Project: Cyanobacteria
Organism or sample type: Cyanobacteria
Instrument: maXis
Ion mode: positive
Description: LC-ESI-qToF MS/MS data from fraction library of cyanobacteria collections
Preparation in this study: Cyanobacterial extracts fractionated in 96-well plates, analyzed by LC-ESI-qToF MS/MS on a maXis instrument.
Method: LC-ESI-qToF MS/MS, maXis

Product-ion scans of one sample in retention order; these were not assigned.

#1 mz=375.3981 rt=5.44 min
313.1697 [1.00]
137.0433 [0.50]
122.0952 [0.47]
287.1925 [0.47]
279.1854 [0.45]
119.0888 [0.44]
281.1488 [0.43]
249.1445 [0.40]
322.2320 [0.38]
373.1620 [0.38]
373.2641 [0.30]

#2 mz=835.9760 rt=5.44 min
301.1749 [1.00]
579.3615 [0.71]
580.3655 [0.20]
302.1784 [0.18]
581.3677 [0.04]
551.3623 [0.02]
303.1826 [0.01]
295.1562 [0.01]
552.3636 [0.01]
313.1672 [0.01]

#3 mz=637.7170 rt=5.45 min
301.1754 [1.00]
302.1783 [0.26]
359.2187 [0.11]
379.1838 [0.07]
380.1864 [0.04]
551.3703 [0.04]
303.1838 [0.03]
378.2484 [0.03]
172.0439 [0.03]
361.2297 [0.03]
360.2189 [0.02]
385.2323 [0.02]
361.1715 [0.02]
357.1946 [0.02]
362.1805 [0.02]
579.3560 [0.02]
634.4569 [0.02]
384.1695 [0.02]
279.1921 [0.02]
297.2327 [0.02]
207.0746 [0.02]
315.1700 [0.02]
402.6889 [0.02]
295.1610 [0.01]
463.2063 [0.01]
237.1209 [0.01]
302.1339 [0.01]
350.3352 [0.01]

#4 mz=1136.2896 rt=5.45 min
579.3605 [1.00]
301.1751 [0.66]
857.5463 [0.58]
580.3627 [0.22]
858.5655 [0.15]
855.5259 [0.11]
854.5263 [0.10]
577.4105 [0.09]
302.1780 [0.09]
1133.7441 [0.09]
366.1622 [0.08]
589.3272 [0.08]
578.8792 [0.07]
150.8051 [0.07]
1133.6460 [0.07]
916.1983 [0.07]
581.3785 [0.07]
851.5443 [0.07]
886.7010 [0.07]
1117.6519 [0.07]
853.5385 [0.06]
859.5821 [0.06]
1130.7640 [0.06]
301.8711 [0.06]
279.1942 [0.06]
634.3216 [0.06]
867.3747 [0.06]
606.2468 [0.06]

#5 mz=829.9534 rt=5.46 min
573.3417 [1.00]
301.1747 [0.72]
574.3456 [0.46]
579.3593 [0.45]
575.3455 [0.08]
580.3710 [0.06]
295.1542 [0.06]
574.6360 [0.05]
315.2045 [0.04]
333.1343 [0.04]
550.4385 [0.04]
574.4509 [0.04]
302.1785 [0.04]
426.2529 [0.04]
213.0016 [0.04]
279.1971 [0.04]
574.0019 [0.04]
556.3734 [0.04]
300.1589 [0.04]
541.3690 [0.04]
576.3515 [0.04]
357.1984 [0.04]
580.8396 [0.04]
592.3556 [0.04]
815.4047 [0.04]
557.3727 [0.03]
601.2504 [0.03]
756.4025 [0.03]

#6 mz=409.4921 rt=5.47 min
407.2637 [1.00]
407.1927 [0.79]
371.1704 [0.74]
136.0856 [0.70]
130.0179 [0.69]
180.0600 [0.65]
254.0586 [0.63]
366.1850 [0.63]
372.2484 [0.63]
352.2898 [0.60]
222.9279 [0.58]
279.1835 [0.58]
149.0923 [0.55]
198.0616 [0.55]
147.1165 [0.54]
200.0659 [0.54]
109.1006 [0.53]
332.1944 [0.53]
351.2332 [0.53]
373.0857 [0.51]
352.1399 [0.50]
353.0889 [0.50]
131.0841 [0.49]
168.0321 [0.49]
254.1823 [0.49]
162.0866 [0.46]
406.2702 [0.46]
283.1443 [0.45]

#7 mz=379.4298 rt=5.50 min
331.1793 [1.00]
301.1736 [0.87]
313.1675 [0.81]
350.0834 [0.67]
363.1151 [0.64]
349.0719 [0.63]
295.1593 [0.60]
273.1994 [0.58]
377.2632 [0.56]
240.2625 [0.55]
191.0544 [0.50]
303.1204 [0.47]
377.1086 [0.43]
145.1011 [0.41]
213.0505 [0.40]
303.1931 [0.40]
264.1335 [0.39]
293.1034 [0.39]
297.2327 [0.39]
325.1750 [0.39]
133.0895 [0.38]
234.0092 [0.38]
269.2086 [0.38]
335.1747 [0.37]
361.1425 [0.37]
361.2824 [0.37]
252.0299 [0.36]
319.6768 [0.36]

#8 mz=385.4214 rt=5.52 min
301.1746 [1.00]
383.2113 [0.57]
322.1825 [0.50]
366.3488 [0.48]
215.1397 [0.47]
201.1649 [0.44]
300.1732 [0.44]
180.0681 [0.43]
305.8979 [0.43]
363.1493 [0.41]
329.1372 [0.40]
79.0552 [0.38]
308.1954 [0.38]
325.1858 [0.37]
364.3636 [0.36]
279.0779 [0.35]
347.1276 [0.35]
376.1279 [0.35]
301.0869 [0.34]
329.2564 [0.34]
184.1005 [0.33]
349.1557 [0.33]
201.1311 [0.32]
333.2251 [0.32]
364.2458 [0.31]
295.2602 [0.30]
371.2283 [0.22]

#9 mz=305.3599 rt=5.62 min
303.2310 [1.00]
161.1367 [0.40]
224.1314 [0.40]
225.1453 [0.40]
257.2002 [0.38]
201.0792 [0.38]
225.1065 [0.36]
303.1828 [0.35]
123.0794 [0.34]
239.0968 [0.34]
149.0964 [0.33]
159.1165 [0.33]
191.1194 [0.32]
221.0768 [0.32]
226.9491 [0.32]
255.8936 [0.32]
134.1053 [0.31]
255.0032 [0.31]
303.1084 [0.31]
243.2167 [0.31]
263.0758 [0.31]
121.1008 [0.29]
156.8947 [0.29]
175.1512 [0.29]
194.1210 [0.29]
287.1919 [0.29]
91.0515 [0.28]
111.9741 [0.28]

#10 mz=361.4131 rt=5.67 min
359.2198 [1.00]
359.1793 [0.04]
226.9492 [0.03]
359.1272 [0.03]
313.1765 [0.03]
341.1514 [0.02]
133.1049 [0.02]
280.2110 [0.02]
223.1318 [0.02]
263.1638 [0.02]
97.1223 [0.02]
315.2334 [0.02]
188.1031 [0.02]
275.1649 [0.02]
358.7614 [0.02]
193.0774 [0.02]
327.1821 [0.02]
292.9086 [0.02]
139.0368 [0.02]
149.0964 [0.02]
201.1526 [0.02]
301.1801 [0.02]
311.6967 [0.02]
314.1956 [0.02]
141.0925 [0.02]
278.1466 [0.02]
290.9599 [0.02]
105.0709 [0.02]

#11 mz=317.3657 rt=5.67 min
315.2244 [1.00]
313.1721 [0.35]
121.1074 [0.34]
315.1897 [0.34]
127.1116 [0.33]
155.0114 [0.32]
289.9189 [0.31]
315.0921 [0.31]
183.1129 [0.30]
299.2065 [0.30]
300.2106 [0.30]
169.1136 [0.29]
149.0916 [0.28]
162.1365 [0.27]
211.1504 [0.27]
220.1420 [0.27]
271.2037 [0.27]
163.1463 [0.27]
223.1764 [0.27]
151.0096 [0.26]
195.1119 [0.26]
47.0094 [0.25]
105.0648 [0.25]
155.0634 [0.25]
201.1659 [0.25]
211.1186 [0.25]
130.0786 [0.24]
147.1182 [0.24]

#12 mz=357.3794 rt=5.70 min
275.1962 [1.00]
151.0359 [0.89]
177.1315 [0.85]
317.2074 [0.82]
221.1241 [0.67]
228.1075 [0.65]
339.1894 [0.62]
341.0813 [0.60]
128.0599 [0.59]
135.0840 [0.59]
277.2215 [0.59]
157.1040 [0.57]
295.1539 [0.57]
235.1689 [0.56]
310.0161 [0.55]
123.1147 [0.54]
139.0333 [0.54]
228.1694 [0.53]
279.1921 [0.53]
133.1025 [0.52]
281.1325 [0.52]
135.1154 [0.51]
193.0772 [0.51]
340.1890 [0.51]
189.0401 [0.48]
271.1660 [0.48]
149.1036 [0.47]
149.1276 [0.47]

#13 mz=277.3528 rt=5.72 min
107.0856 [1.00]
95.0842 [0.97]
167.1059 [0.85]
135.1189 [0.80]
261.2223 [0.75]
105.0667 [0.75]
110.1018 [0.75]
275.1994 [0.75]
173.1281 [0.73]
191.1484 [0.69]
223.1672 [0.69]
259.2116 [0.66]
161.1303 [0.63]
195.1377 [0.62]
109.0995 [0.60]
247.1719 [0.60]
147.1132 [0.58]
139.1132 [0.57]
93.0712 [0.51]
177.1253 [0.51]
162.1388 [0.49]
175.1168 [0.49]
179.1429 [0.49]
205.1598 [0.47]
91.0545 [0.46]
261.1172 [0.46]
221.1920 [0.45]
113.0779 [0.45]

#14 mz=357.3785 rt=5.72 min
181.1220 [1.00]
275.1992 [0.75]
151.0339 [0.73]
159.1140 [0.70]
230.0799 [0.56]
340.1925 [0.51]
253.1414 [0.47]
227.1618 [0.45]
317.1992 [0.43]
321.1956 [0.43]
257.1329 [0.39]
355.1817 [0.37]
298.1405 [0.36]
315.1497 [0.36]
245.0805 [0.36]
269.1090 [0.36]
148.1212 [0.35]
293.1920 [0.35]
149.1400 [0.34]
173.0917 [0.34]
188.1138 [0.33]
214.0890 [0.33]
273.1554 [0.33]
355.2660 [0.33]
147.1157 [0.32]
187.0646 [0.32]
290.1253 [0.32]
321.1671 [0.32]

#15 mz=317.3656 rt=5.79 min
315.2252 [1.00]
301.2234 [0.40]
315.1588 [0.40]
219.0968 [0.35]
275.1985 [0.34]
265.1870 [0.29]
245.1894 [0.28]
165.1360 [0.26]
107.0048 [0.25]
211.1500 [0.23]
216.1170 [0.21]
299.2132 [0.20]
226.1522 [0.19]
133.0657 [0.19]
302.0627 [0.19]
111.1145 [0.19]
179.0111 [0.18]
187.1477 [0.18]
189.1110 [0.18]
220.1030 [0.18]
205.0739 [0.18]
209.1627 [0.18]
248.1039 [0.18]
174.9719 [0.17]
279.2256 [0.17]
105.8778 [0.17]
160.0906 [0.17]
181.0775 [0.17]

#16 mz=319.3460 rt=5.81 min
317.2074 [1.00]
275.1986 [0.55]
219.0970 [0.42]
277.2148 [0.33]
303.2307 [0.22]
301.2121 [0.21]
317.1705 [0.18]
283.2056 [0.16]
217.1415 [0.15]
117.0666 [0.14]
305.2468 [0.14]
109.1060 [0.14]
241.1881 [0.12]
171.1373 [0.12]
199.1361 [0.12]
193.0845 [0.12]
257.1904 [0.12]
107.0855 [0.11]
276.2025 [0.11]
139.0763 [0.11]
259.1976 [0.11]
151.1106 [0.11]
223.1708 [0.10]
221.1549 [0.10]
247.2019 [0.10]
57.0857 [0.09]
288.1895 [0.09]
119.0844 [0.09]

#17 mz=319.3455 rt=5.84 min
317.2090 [1.00]
275.1994 [0.24]
219.0992 [0.19]
173.1335 [0.13]
257.1894 [0.13]
303.2350 [0.09]
301.2148 [0.08]
133.0990 [0.08]
125.0952 [0.08]
223.1678 [0.07]
199.1341 [0.07]
135.0830 [0.07]
205.1574 [0.07]
164.0791 [0.07]
203.1438 [0.06]
145.1025 [0.06]
283.2057 [0.06]
157.1021 [0.05]
205.1180 [0.05]
276.2163 [0.05]
189.7792 [0.05]
105.0702 [0.05]
107.0847 [0.05]
219.1767 [0.05]
98.0715 [0.05]
277.2184 [0.04]
171.1358 [0.04]
102.0298 [0.04]

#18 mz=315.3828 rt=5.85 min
118.9796 [1.00]
144.0523 [0.92]
147.0841 [0.92]
138.1301 [0.87]
191.1109 [0.82]
187.0591 [0.77]
133.1001 [0.76]
174.0284 [0.73]
183.1180 [0.71]
179.1149 [0.69]
267.2126 [0.69]
137.1288 [0.66]
173.1319 [0.65]
283.2395 [0.65]
151.0779 [0.63]
181.0801 [0.61]
271.1985 [0.61]
313.1882 [0.61]
250.1397 [0.60]
190.0808 [0.58]
125.0583 [0.56]

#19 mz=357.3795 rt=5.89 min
271.1310 [1.00]
275.2011 [0.90]
303.2302 [0.75]
341.2066 [0.67]
279.1900 [0.58]
272.1364 [0.54]
321.2385 [0.49]
207.1764 [0.45]
149.0574 [0.43]
125.0953 [0.42]
245.1148 [0.41]
131.0856 [0.40]
147.1180 [0.39]
157.1115 [0.39]
269.0111 [0.39]
338.2541 [0.39]
135.0770 [0.38]
184.8696 [0.38]
288.1766 [0.38]
230.1257 [0.37]
355.1675 [0.37]
355.2188 [0.37]
320.2586 [0.36]
211.1068 [0.36]
221.1122 [0.36]
259.1257 [0.36]
265.2617 [0.36]
137.0963 [0.35]

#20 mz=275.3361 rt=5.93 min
147.1195 [1.00]
121.1032 [0.98]
231.1755 [0.75]
203.1756 [0.73]
229.1957 [0.63]
137.0957 [0.61]
135.1156 [0.58]
201.1444 [0.56]
137.0593 [0.51]
123.0973 [0.50]
217.0955 [0.50]
189.1006 [0.49]
258.1944 [0.49]
148.1216 [0.47]
203.1456 [0.47]
171.1120 [0.45]
179.1448 [0.44]
185.1325 [0.44]
196.9117 [0.44]
202.1644 [0.43]
255.1307 [0.42]
107.0863 [0.41]
140.9131 [0.41]
159.0781 [0.41]
198.1280 [0.41]
230.1982 [0.41]
91.0650 [0.40]
175.1523 [0.40]

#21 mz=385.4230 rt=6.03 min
383.2287 [1.00]
371.2215 [0.89]
297.1525 [0.86]
257.1146 [0.80]
219.0617 [0.70]
383.2683 [0.69]
171.0031 [0.62]
298.1532 [0.62]
129.9882 [0.60]
269.1428 [0.57]
338.2445 [0.57]
175.0649 [0.54]
317.2097 [0.54]
323.1505 [0.54]
331.2191 [0.53]
285.1528 [0.52]
113.0572 [0.51]
139.1264 [0.51]
305.2574 [0.51]
343.0293 [0.51]
276.1800 [0.50]
283.1685 [0.48]
287.1250 [0.48]
307.2386 [0.48]
241.1696 [0.47]
279.2037 [0.47]
216.1121 [0.44]
283.2041 [0.44]

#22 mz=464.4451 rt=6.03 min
147.1211 [1.00]
229.1855 [0.86]
393.1985 [0.85]
217.9530 [0.80]
182.9385 [0.79]
242.9744 [0.74]
101.0239 [0.73]
184.0867 [0.73]
392.6542 [0.71]
199.1183 [0.70]
302.1472 [0.70]
342.2117 [0.70]
293.1540 [0.68]
431.2826 [0.67]
385.2225 [0.65]
132.9815 [0.64]
327.1220 [0.64]
223.0969 [0.62]
416.3045 [0.62]
430.1636 [0.62]
185.0761 [0.61]
306.1306 [0.61]
376.8955 [0.61]
396.2105 [0.61]
419.0247 [0.61]
424.1844 [0.61]
372.8968 [0.59]
384.2391 [0.59]

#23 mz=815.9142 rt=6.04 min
667.1357 [1.00]
789.4166 [0.91]
165.0278 [0.90]
377.2664 [0.88]
445.2693 [0.88]
315.2203 [0.79]
604.8260 [0.79]
325.9858 [0.71]
417.1005 [0.71]
499.8560 [0.71]
638.2503 [0.71]
133.0618 [0.69]
198.0976 [0.69]
337.2317 [0.67]
347.0874 [0.67]
373.1965 [0.67]
398.2647 [0.67]
613.0596 [0.67]
238.0836 [0.66]
500.0873 [0.66]
575.1456 [0.66]
697.2592 [0.64]
364.1731 [0.62]
470.2851 [0.62]
613.3060 [0.62]
439.2667 [0.60]
522.3249 [0.55]
812.5469 [0.47]

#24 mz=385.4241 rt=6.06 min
257.1139 [1.00]
383.2297 [0.94]
258.1200 [0.89]
338.1112 [0.57]
136.0481 [0.53]
149.0749 [0.49]
383.1825 [0.49]
135.0011 [0.48]
239.1676 [0.46]
323.0965 [0.44]
147.1233 [0.43]
162.9737 [0.43]
175.0738 [0.43]
175.0937 [0.43]
365.7273 [0.43]
324.2491 [0.43]
365.1784 [0.42]
312.8999 [0.39]
341.2123 [0.39]
218.1217 [0.38]
306.9210 [0.38]
335.1883 [0.38]
346.9054 [0.38]
176.0718 [0.37]
248.1747 [0.37]
349.9247 [0.37]
221.1188 [0.37]
315.1705 [0.36]

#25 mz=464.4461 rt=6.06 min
164.0705 [1.00]
250.1893 [0.59]
167.0864 [0.45]
214.1160 [0.45]
406.1769 [0.45]
195.1013 [0.44]
428.7282 [0.40]
433.1973 [0.39]
120.0437 [0.36]
162.0950 [0.34]
265.1167 [0.34]
321.2145 [0.34]
405.2231 [0.34]
399.1581 [0.34]
179.0651 [0.33]
278.1273 [0.32]
298.9460 [0.32]
403.1511 [0.32]
462.3028 [0.32]
303.1126 [0.31]
324.2097 [0.31]
446.1845 [0.31]
367.1784 [0.30]
374.8623 [0.30]
423.0988 [0.30]
427.1907 [0.28]
396.2046 [0.26]

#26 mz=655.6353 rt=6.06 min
595.2930 [1.00]
596.2975 [0.58]
495.2310 [0.25]
494.2220 [0.24]
493.3069 [0.21]
349.1473 [0.20]
321.2431 [0.20]
241.1323 [0.20]
375.9995 [0.20]
527.2624 [0.20]
627.2804 [0.20]
525.7421 [0.19]
463.2051 [0.18]
577.2817 [0.18]
359.1819 [0.18]
450.1993 [0.18]
333.0934 [0.17]
426.0136 [0.17]
320.2204 [0.17]
480.5312 [0.17]
609.2614 [0.17]
386.2342 [0.16]
508.2529 [0.16]
535.2717 [0.16]
549.2520 [0.16]
634.4101 [0.16]
471.1834 [0.16]
555.2414 [0.16]

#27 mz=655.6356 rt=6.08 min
361.2340 [1.00]
596.2944 [0.44]
595.2933 [0.33]
627.2753 [0.20]
597.2970 [0.18]
362.2397 [0.18]
381.1984 [0.17]
536.2730 [0.15]
423.2170 [0.15]
331.1967 [0.14]
322.2420 [0.13]
609.2675 [0.13]
319.1742 [0.13]
579.2696 [0.13]
653.4278 [0.12]
626.2704 [0.11]
543.4011 [0.11]
262.2282 [0.11]
536.0471 [0.11]
145.0167 [0.10]
290.2718 [0.10]
349.2361 [0.10]
136.0154 [0.10]
551.2817 [0.10]
317.1371 [0.10]
375.3127 [0.09]
377.2154 [0.09]
407.1836 [0.09]

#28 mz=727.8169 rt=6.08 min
389.2605 [1.00]
301.1790 [0.67]
386.2924 [0.62]
386.2393 [0.61]
371.1596 [0.50]
362.2375 [0.48]
361.2305 [0.46]
189.0869 [0.38]
287.1413 [0.35]
391.2648 [0.34]
296.1144 [0.33]
390.1758 [0.32]
201.0344 [0.31]
388.2698 [0.30]
395.1893 [0.29]
141.0856 [0.28]
296.0836 [0.28]
305.1699 [0.28]
457.8504 [0.28]
515.1884 [0.27]
530.2861 [0.27]
659.3766 [0.27]
209.0397 [0.26]
388.2404 [0.26]
158.9652 [0.25]
171.1146 [0.25]
334.1543 [0.25]
697.2788 [0.25]

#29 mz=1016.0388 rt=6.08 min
677.2910 [1.00]
678.2913 [0.34]
361.2280 [0.10]
679.2995 [0.09]
362.2391 [0.08]
361.3038 [0.05]
676.3391 [0.05]
435.2450 [0.05]
681.6857 [0.04]
804.1799 [0.04]
388.8698 [0.04]
525.9196 [0.04]
677.0637 [0.04]
474.1754 [0.04]
669.3305 [0.04]
343.1207 [0.04]
670.0771 [0.04]
676.2873 [0.04]
678.1519 [0.04]
681.2896 [0.04]
328.1369 [0.04]
436.1379 [0.04]
496.1652 [0.03]
353.9031 [0.03]
404.2340 [0.03]
551.8471 [0.03]
881.0606 [0.03]
592.2606 [0.03]

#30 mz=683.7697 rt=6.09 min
361.2329 [1.00]
362.2346 [0.45]
347.2245 [0.41]
95.0493 [0.34]
342.2110 [0.32]
649.3552 [0.32]
366.1227 [0.31]
617.3715 [0.31]
372.0781 [0.30]
344.2062 [0.30]
375.2858 [0.30]
245.0469 [0.29]
356.1821 [0.29]
552.2585 [0.29]
369.1250 [0.28]
363.2199 [0.27]
393.1858 [0.26]
520.2451 [0.26]
241.1722 [0.26]
598.3392 [0.26]
384.9796 [0.25]
523.1309 [0.25]
616.2103 [0.25]
639.2497 [0.25]
155.0735 [0.24]
343.1281 [0.24]
523.2719 [0.24]
524.1644 [0.24]

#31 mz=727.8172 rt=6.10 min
362.2386 [1.00]
361.2331 [0.95]
387.2473 [0.48]
391.2441 [0.34]
389.1892 [0.32]
385.2316 [0.29]
534.2597 [0.28]
363.2419 [0.25]
388.2565 [0.23]
386.2386 [0.22]
390.2667 [0.21]
391.1571 [0.21]
390.1936 [0.21]
724.2709 [0.21]
619.7969 [0.19]
393.2209 [0.18]
419.2239 [0.16]
195.8273 [0.16]
295.0994 [0.16]
389.2693 [0.16]
724.5056 [0.16]
375.2515 [0.15]
682.3917 [0.15]
183.0110 [0.15]
388.1930 [0.15]
708.5098 [0.15]
343.1321 [0.15]
683.4680 [0.15]

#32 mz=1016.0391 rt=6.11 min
677.2943 [1.00]
678.2957 [0.49]
361.2300 [0.25]
677.3831 [0.12]
679.3082 [0.12]
677.4338 [0.10]
513.2714 [0.09]
675.1295 [0.09]
301.1724 [0.08]
361.4479 [0.08]
676.4018 [0.08]
467.1702 [0.08]
395.2048 [0.08]
508.8904 [0.07]
775.3193 [0.07]
653.2861 [0.06]
697.3110 [0.06]
961.9944 [0.06]
521.1128 [0.06]
676.3138 [0.06]
936.4149 [0.06]
648.2967 [0.06]
776.8657 [0.06]
341.0125 [0.06]
389.2234 [0.06]
362.2353 [0.06]
469.9222 [0.06]
528.2863 [0.06]

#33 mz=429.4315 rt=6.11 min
361.2350 [1.00]
362.2402 [0.24]
363.2325 [0.12]
250.0683 [0.07]
351.6986 [0.06]
109.1024 [0.06]
261.1374 [0.05]
183.9651 [0.05]
188.9203 [0.05]
343.1358 [0.05]
361.8311 [0.05]
221.2254 [0.05]
226.9407 [0.04]
388.9723 [0.04]
284.2025 [0.04]
229.1611 [0.04]
277.0996 [0.04]
383.2154 [0.04]
173.1299 [0.04]
239.0975 [0.04]
400.1207 [0.04]
295.1226 [0.04]
401.1561 [0.04]
333.1770 [0.04]
362.4434 [0.04]
263.1411 [0.04]
257.1434 [0.04]
362.2843 [0.04]

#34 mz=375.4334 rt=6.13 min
373.2345 [1.00]
167.1019 [0.64]
354.1807 [0.59]
201.0855 [0.57]
327.7663 [0.57]
295.2561 [0.55]
255.1597 [0.54]
178.9827 [0.53]
273.1758 [0.52]
303.0955 [0.52]
319.1249 [0.52]
135.1122 [0.51]
315.1971 [0.51]
261.2179 [0.49]
269.1429 [0.49]
301.1356 [0.49]
346.2389 [0.49]
255.1311 [0.48]
181.0970 [0.47]
287.1554 [0.47]
348.7201 [0.47]
145.1200 [0.46]
158.9780 [0.46]
301.1761 [0.46]
336.1686 [0.46]
348.1592 [0.46]
203.0653 [0.42]
249.1443 [0.42]

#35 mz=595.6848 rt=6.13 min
361.2343 [1.00]
362.2365 [0.19]
257.1477 [0.13]
384.2193 [0.10]
383.2169 [0.10]
254.2452 [0.10]
498.3178 [0.09]
436.2134 [0.08]
261.1045 [0.07]
497.3262 [0.07]
568.2663 [0.07]
419.0042 [0.06]
271.1178 [0.06]
522.3129 [0.06]
593.3669 [0.06]
158.9579 [0.06]
316.1074 [0.06]
227.0607 [0.06]
235.0508 [0.06]
243.0952 [0.06]
337.1913 [0.06]
363.2454 [0.06]
242.1902 [0.06]
358.2437 [0.06]
489.2676 [0.06]
564.1710 [0.06]
496.2856 [0.05]
361.0132 [0.05]

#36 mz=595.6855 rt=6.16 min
361.2343 [1.00]
362.2359 [0.26]
257.1487 [0.19]
383.2170 [0.09]
363.2413 [0.08]
331.1794 [0.04]
285.0924 [0.04]
292.1738 [0.04]
382.2799 [0.04]
341.2224 [0.04]
285.1576 [0.04]
289.1616 [0.03]
255.2425 [0.03]
358.2402 [0.03]
302.1439 [0.03]
325.0382 [0.03]
387.2314 [0.03]
381.2085 [0.03]
313.1361 [0.03]
475.2993 [0.03]
508.2584 [0.03]
189.1202 [0.03]
274.1667 [0.03]
343.1252 [0.03]
368.1670 [0.03]
459.0741 [0.03]
248.1468 [0.03]
258.1657 [0.03]

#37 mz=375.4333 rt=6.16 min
373.2309 [1.00]
251.1266 [0.73]
269.1422 [0.69]
287.1502 [0.61]
353.1782 [0.53]
345.2438 [0.41]
373.1620 [0.34]
273.0872 [0.33]
257.1490 [0.33]
163.0402 [0.28]
145.1057 [0.28]
175.0123 [0.26]
239.1224 [0.26]
195.1766 [0.25]
93.0774 [0.25]
267.1197 [0.24]
166.0851 [0.24]
275.1523 [0.24]
360.2125 [0.24]
303.2308 [0.23]
319.2034 [0.23]
175.0807 [0.22]
311.1711 [0.22]
336.2277 [0.22]
305.1776 [0.22]
180.9847 [0.21]
255.2330 [0.21]
257.1948 [0.21]

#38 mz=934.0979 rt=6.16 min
361.2348 [1.00]
595.3956 [0.20]
362.2359 [0.18]
363.2451 [0.11]
257.1475 [0.10]
596.4017 [0.09]
719.4517 [0.09]
597.3892 [0.05]
157.0573 [0.05]
383.2102 [0.04]
404.4710 [0.04]
599.3222 [0.04]
338.1970 [0.04]
387.2128 [0.04]
359.2162 [0.04]
364.2605 [0.04]
331.9111 [0.04]
369.1641 [0.04]
596.3079 [0.03]
597.4454 [0.03]
233.1119 [0.03]
827.3267 [0.03]
341.0717 [0.03]
609.2036 [0.03]
723.3956 [0.03]
251.1427 [0.03]
650.2646 [0.03]
499.7760 [0.03]

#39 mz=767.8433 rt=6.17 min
361.2339 [1.00]
362.2384 [0.17]
429.2228 [0.09]
430.2235 [0.07]
385.2348 [0.06]
361.3538 [0.06]
405.2221 [0.06]
359.4010 [0.05]
724.2735 [0.05]
365.2706 [0.05]
160.0839 [0.04]
257.1086 [0.04]
389.2592 [0.04]
435.2751 [0.04]
620.2832 [0.04]
321.1330 [0.04]
312.1405 [0.04]
357.1678 [0.04]
468.2637 [0.04]
514.2371 [0.04]
565.0981 [0.04]
257.1447 [0.04]
360.9530 [0.04]
361.1231 [0.04]
385.2773 [0.04]
402.1695 [0.04]
417.2550 [0.04]
432.1508 [0.04]

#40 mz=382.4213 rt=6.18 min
217.0813 [1.00]
302.1507 [0.89]
269.1452 [0.88]
142.1300 [0.78]
275.1948 [0.78]
270.1503 [0.72]
334.1586 [0.70]
143.0827 [0.67]
303.1498 [0.65]
191.1448 [0.64]
345.1292 [0.64]
109.0713 [0.63]
135.0775 [0.62]
194.0964 [0.62]
144.0769 [0.61]
172.0506 [0.61]
283.1728 [0.61]
195.1682 [0.59]
249.1915 [0.59]
265.1786 [0.59]
139.0748 [0.58]
193.1194 [0.58]
307.2211 [0.58]
327.2457 [0.58]
146.1049 [0.57]
257.1187 [0.57]
171.1159 [0.56]
185.1375 [0.56]

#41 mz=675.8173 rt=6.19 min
361.2374 [1.00]
269.1422 [0.48]
463.3145 [0.30]
251.1334 [0.27]
287.1571 [0.22]
481.3256 [0.21]
362.2368 [0.17]
341.2031 [0.13]
385.2392 [0.13]
482.3226 [0.13]
405.2195 [0.12]
337.2347 [0.12]
464.3045 [0.11]
479.1239 [0.11]
219.1029 [0.10]
439.2398 [0.10]
466.2981 [0.10]
362.2695 [0.09]
673.2909 [0.09]
173.0961 [0.09]
673.3810 [0.09]
241.0738 [0.09]
266.0995 [0.08]
334.2823 [0.08]
484.2504 [0.08]
494.1915 [0.08]
252.1338 [0.08]
327.1940 [0.08]

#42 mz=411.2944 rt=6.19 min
409.2932 [1.00]
213.1862 [0.91]
183.1727 [0.45]
153.1300 [0.32]
307.2455 [0.31]
308.1320 [0.30]
274.1106 [0.28]
108.0865 [0.26]
165.0150 [0.26]
177.1682 [0.26]
195.1764 [0.26]
201.1828 [0.25]
269.1363 [0.25]
304.1217 [0.25]
183.1404 [0.25]
353.3011 [0.23]
99.0775 [0.23]
209.1177 [0.23]
239.0915 [0.23]
283.0634 [0.23]
257.1460 [0.22]
328.1483 [0.22]
393.1274 [0.22]
95.0825 [0.22]
343.1472 [0.22]
343.2352 [0.22]
178.1612 [0.21]
219.1088 [0.21]

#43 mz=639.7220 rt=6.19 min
361.2335 [1.00]
301.1750 [0.64]
362.2363 [0.53]
327.1897 [0.44]
364.2511 [0.30]
405.2157 [0.21]
364.1503 [0.15]
406.2615 [0.15]
281.1419 [0.13]
359.2211 [0.13]
271.1474 [0.13]
553.3143 [0.12]
415.0834 [0.12]
550.2135 [0.12]
244.1667 [0.12]
245.1470 [0.12]
192.0730 [0.12]
372.2170 [0.12]
427.3785 [0.12]
328.2132 [0.11]
331.1503 [0.11]
213.1245 [0.11]
363.2439 [0.11]
453.2607 [0.11]
478.3011 [0.11]
608.2559 [0.11]
629.9285 [0.11]
276.1634 [0.11]

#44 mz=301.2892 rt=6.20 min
119.0837 [1.00]
251.2023 [0.92]
167.0821 [0.71]
155.0836 [0.62]
183.1223 [0.62]
105.0731 [0.58]
159.1185 [0.58]
161.0973 [0.58]
159.1385 [0.56]
163.1086 [0.56]
247.1653 [0.55]
147.0799 [0.54]
185.0948 [0.54]
188.1199 [0.54]
121.0990 [0.53]
123.0886 [0.53]
204.9351 [0.53]
174.1419 [0.52]
226.2579 [0.52]
269.1491 [0.52]
276.1532 [0.52]
177.1745 [0.51]
229.1190 [0.51]
91.0556 [0.49]
131.0849 [0.49]
230.8721 [0.49]
239.1006 [0.49]
159.0783 [0.48]

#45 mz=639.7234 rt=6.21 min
361.2353 [1.00]
362.2361 [0.48]
363.2480 [0.42]
301.1721 [0.20]
465.2800 [0.16]
327.1887 [0.13]
359.2173 [0.12]
199.0956 [0.11]
364.2524 [0.11]
301.1379 [0.10]
569.3242 [0.09]
457.3359 [0.08]
385.2313 [0.08]
141.0526 [0.08]
455.3680 [0.08]
315.1776 [0.08]
147.9232 [0.08]
305.2189 [0.07]
337.1802 [0.07]
382.2325 [0.07]
631.3619 [0.07]
317.1092 [0.07]
257.1402 [0.07]
407.2844 [0.07]
129.0326 [0.07]
242.1530 [0.07]
569.2767 [0.07]
158.1236 [0.07]

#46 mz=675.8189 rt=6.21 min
361.2334 [1.00]
315.1872 [0.39]
341.2114 [0.29]
362.2350 [0.29]
363.2493 [0.22]
359.2158 [0.16]
291.2322 [0.15]
303.1265 [0.15]
295.0372 [0.14]
191.0686 [0.13]
464.3095 [0.12]
481.3178 [0.12]
205.1602 [0.12]
477.7004 [0.12]
387.2202 [0.11]
399.2085 [0.11]
174.0579 [0.11]
178.8149 [0.11]
378.2057 [0.11]
397.2215 [0.10]
463.2479 [0.10]
504.2198 [0.10]
451.1702 [0.10]
227.1776 [0.10]
317.0985 [0.10]
339.2488 [0.10]
386.2294 [0.10]
263.1566 [0.10]

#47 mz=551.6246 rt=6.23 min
537.9987 [1.00]
167.0403 [0.98]
139.0748 [0.96]
358.1085 [0.96]
337.1441 [0.89]
418.2229 [0.89]
387.2324 [0.88]
465.2566 [0.84]
261.1216 [0.79]
275.1163 [0.79]
329.1729 [0.77]
525.1591 [0.77]
215.0956 [0.75]
272.8735 [0.75]
361.2522 [0.75]
513.3217 [0.75]
239.0978 [0.73]
317.1733 [0.71]
219.1384 [0.70]
371.2351 [0.70]
549.3693 [0.66]
281.0987 [0.64]
478.2404 [0.64]
507.2899 [0.64]
169.0802 [0.62]
243.1543 [0.62]
312.2530 [0.62]
544.9666 [0.62]

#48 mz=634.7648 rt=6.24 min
361.2331 [1.00]
301.1431 [0.69]
617.4212 [0.66]
365.2029 [0.45]
619.2727 [0.43]
412.9419 [0.42]
589.5060 [0.42]
352.1618 [0.41]
127.1480 [0.38]
429.9532 [0.36]
498.3048 [0.35]
309.2787 [0.35]
297.1328 [0.34]
319.2460 [0.34]
433.0861 [0.34]
588.0480 [0.34]
365.2333 [0.33]
363.2591 [0.32]
299.1046 [0.31]
339.1783 [0.31]
365.0660 [0.31]
443.1098 [0.31]
448.1120 [0.31]
316.1925 [0.30]
363.2094 [0.29]
435.1132 [0.29]
313.1256 [0.29]
354.1997 [0.29]

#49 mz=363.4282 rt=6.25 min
361.2348 [1.00]
249.1402 [0.05]
315.1902 [0.04]
327.2248 [0.03]
274.1888 [0.03]
263.1617 [0.03]
125.0924 [0.03]
345.2613 [0.02]
345.2328 [0.02]
343.2238 [0.02]
299.1978 [0.02]
280.9521 [0.02]
329.2417 [0.02]
155.0878 [0.02]
201.1310 [0.02]
235.1313 [0.02]
318.1949 [0.02]
134.0944 [0.02]
188.9207 [0.02]
237.1559 [0.02]
343.1513 [0.02]
361.3541 [0.02]
205.1606 [0.02]
293.1475 [0.02]
319.8759 [0.02]
301.1523 [0.02]
324.2032 [0.02]
327.1763 [0.02]

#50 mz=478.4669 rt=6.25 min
250.1755 [1.00]
178.0860 [0.73]
234.0852 [0.67]
475.7986 [0.65]
208.1323 [0.58]
435.2588 [0.57]
116.0793 [0.53]
140.0659 [0.53]
179.0641 [0.51]
197.0128 [0.51]
200.0686 [0.51]
234.8438 [0.51]
385.1526 [0.51]
107.0466 [0.50]
328.0010 [0.50]
361.2482 [0.50]
179.0841 [0.49]
193.0893 [0.48]
353.2158 [0.48]
163.0022 [0.47]
139.0562 [0.45]
186.9595 [0.45]
243.0894 [0.45]
269.1431 [0.44]
409.2833 [0.44]
411.2338 [0.44]
439.3112 [0.44]
278.1677 [0.43]

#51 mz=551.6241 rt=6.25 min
337.1590 [1.00]
522.5183 [0.78]
255.0679 [0.77]
466.2536 [0.65]
410.0565 [0.59]
149.0218 [0.57]
215.1541 [0.56]
425.2059 [0.56]
537.3163 [0.56]
144.0795 [0.54]
341.2227 [0.54]
131.0727 [0.52]
345.9507 [0.48]
419.1881 [0.48]
532.3148 [0.47]
361.2255 [0.46]
465.2476 [0.46]
547.5245 [0.46]
548.3116 [0.46]
127.0449 [0.44]
257.1471 [0.44]
307.1552 [0.44]
317.1996 [0.41]
